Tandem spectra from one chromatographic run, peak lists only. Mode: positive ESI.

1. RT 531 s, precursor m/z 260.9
MAJOR: 111.7, 126.0, 134.0, 143.0, 181.0, 198.9, 199.0, 206.4, 212.5, 214.9, 216.9, 218.1, 221.4, 225.4, 238.9, 244.9, 245.9, 246.1, 246.9, 247.5, 256.9, 260.9.

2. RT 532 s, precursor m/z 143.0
MINOR: 47.8, 72.7, 82.6. MODERATE: 98.2, 114.0, 123.7, 127.4. MAJOR: 89.0, 100.9, 107.0, 116.0, 122.0, 125.0, 134.0, 134.5, 134.9, 135.0, 140.9, 143.0.

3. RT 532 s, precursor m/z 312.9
MAJOR: 81.6, 152.5, 154.0, 163.1, 249.4, 252.4, 260.9, 261.9, 264.9, 269.9, 270.2, 270.4, 270.9, 276.9, 285.4, 290.9, 294.9, 299.9, 304.9, 307.9, 308.9, 312.9.

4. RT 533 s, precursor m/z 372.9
MAJOR: 233.0, 250.5, 284.5, 299.9, 300.9, 301.5, 318.9, 324.9, 330.9, 333.9, 336.9, 337.9, 352.9, 353.4, 354.9, 355.9, 356.9, 357.1, 358.2, 359.9, 372.8, 372.9.

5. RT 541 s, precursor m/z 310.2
MAJOR: 155.9, 190.0, 213.1, 240.9, 243.9, 258.9, 260.0, 263.0, 268.9, 271.9, 274.4, 276.9, 281.4, 281.9, 290.1, 291.4, 293.9, 294.9, 299.9, 301.0, 307.9, 310.2.

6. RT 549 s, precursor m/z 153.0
MODERATE: 71.1, 97.0, 103.0, 107.0, 111.0, 114.0, 119.1, 133.0, 134.2, 151.0. MAJOR: 80.4, 103.5, 110.0, 111.0, 112.5, 116.0, 116.9, 125.0, 134.9, 135.9, 136.9, 153.0.

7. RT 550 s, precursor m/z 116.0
MAJOR: 114.0.

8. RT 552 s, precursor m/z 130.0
MAJOR: 52.3, 87.5, 94.5, 97.5, 108.0, 108.7, 109.0, 111.9, 115.5, 116.9, 118.0, 118.9, 125.8.

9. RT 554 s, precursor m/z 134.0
MODERATE: 52.5, 112.0, 134.0. MAJOR: 89.0, 107.0, 116.0, 116.9, 125.0, 125.7, 126.0, 132.1, 134.0.

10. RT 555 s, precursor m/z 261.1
MAJOR: 45.6, 64.0, 98.5, 135.0, 151.5, 173.0, 175.9, 178.9, 200.1, 201.0, 210.4, 217.7, 218.1, 219.0, 228.1, 228.2, 235.0, 236.9, 244.9, 246.1, 253.0, 258.9.

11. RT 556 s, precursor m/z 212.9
MODERATE: 50.8, 97.7, 107.0, 125.5, 133.0, 134.5, 135.0, 148.9, 156.0, 158.6, 163.7, 164.5, 173.9, 182.9, 188.0, 194.9. MAJOR: 116.0, 125.0, 134.0, 134.9, 143.0, 143.5.

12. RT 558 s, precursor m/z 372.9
MODERATE: 59.0, 180.2, 202.9, 326.4. MAJOR: 182.0, 233.4, 268.2, 268.9, 269.9, 281.9, 286.1, 295.9, 309.4, 318.9, 320.9, 326.9, 336.9, 346.9, 354.9, 355.9, 371.1, 372.9.

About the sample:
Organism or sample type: Mus musculus
Instrument: maXis
Material: intestine
Project: Autism MIA mouse model 20140808
